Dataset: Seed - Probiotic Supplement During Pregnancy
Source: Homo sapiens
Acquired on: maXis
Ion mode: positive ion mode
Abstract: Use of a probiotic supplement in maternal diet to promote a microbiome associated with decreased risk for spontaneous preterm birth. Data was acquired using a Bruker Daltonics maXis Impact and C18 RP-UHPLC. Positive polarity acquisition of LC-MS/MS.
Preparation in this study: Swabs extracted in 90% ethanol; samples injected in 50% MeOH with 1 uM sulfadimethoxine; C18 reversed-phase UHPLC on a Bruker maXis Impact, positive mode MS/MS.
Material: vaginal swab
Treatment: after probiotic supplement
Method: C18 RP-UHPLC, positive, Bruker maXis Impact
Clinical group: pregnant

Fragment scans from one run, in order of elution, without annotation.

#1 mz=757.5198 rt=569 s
184.072 2 / 186.124 1 / 621.425 1 /
757.521 100

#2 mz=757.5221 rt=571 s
184.074 5 / 749.625 1 / 757.521 100

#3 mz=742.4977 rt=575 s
184.072 5 / 389.243 4 / 445.274 3 /
742.497 100

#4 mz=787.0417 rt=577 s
184.073 10 / 284.810 4 / 787.044 100

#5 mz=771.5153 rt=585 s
175.133 10 / 184.074 6 / 331.210 7 /
389.249 10 / 447.294 9 / 505.334 9 /
563.381 8 / 621.423 10 / 737.514 9 /
771.514 100

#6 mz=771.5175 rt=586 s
115.074 6 / 117.090 7 / 255.149 6 /
284.815 9 / 389.253 5 / 447.291 7 /
563.393 8 / 677.447 6 / 749.014 5 /
771.519 100

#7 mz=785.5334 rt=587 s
184.072 53 / 185.078 13 / 242.845 13 /
284.812 25 / 785.529 100

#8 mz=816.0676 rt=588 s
117.091 2 / 184.072 2 / 284.809 2 /
337.104 2 / 814.557 6 / 816.063 100

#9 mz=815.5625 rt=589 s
184.075 3 / 233.174 1 / 815.561 100

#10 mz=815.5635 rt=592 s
814.555 8 / 815.058 7 / 815.386 1 /
815.564 100 / 815.886 1

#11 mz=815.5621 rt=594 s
157.120 1 / 505.336 1 / 814.053 1 /
815.563 100

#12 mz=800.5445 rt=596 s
115.072 21 / 117.090 31 / 175.133 19 /
389.255 27 / 447.294 23 / 505.332 27 /
621.421 26 / 679.465 23 / 737.501 18 /
800.541 100
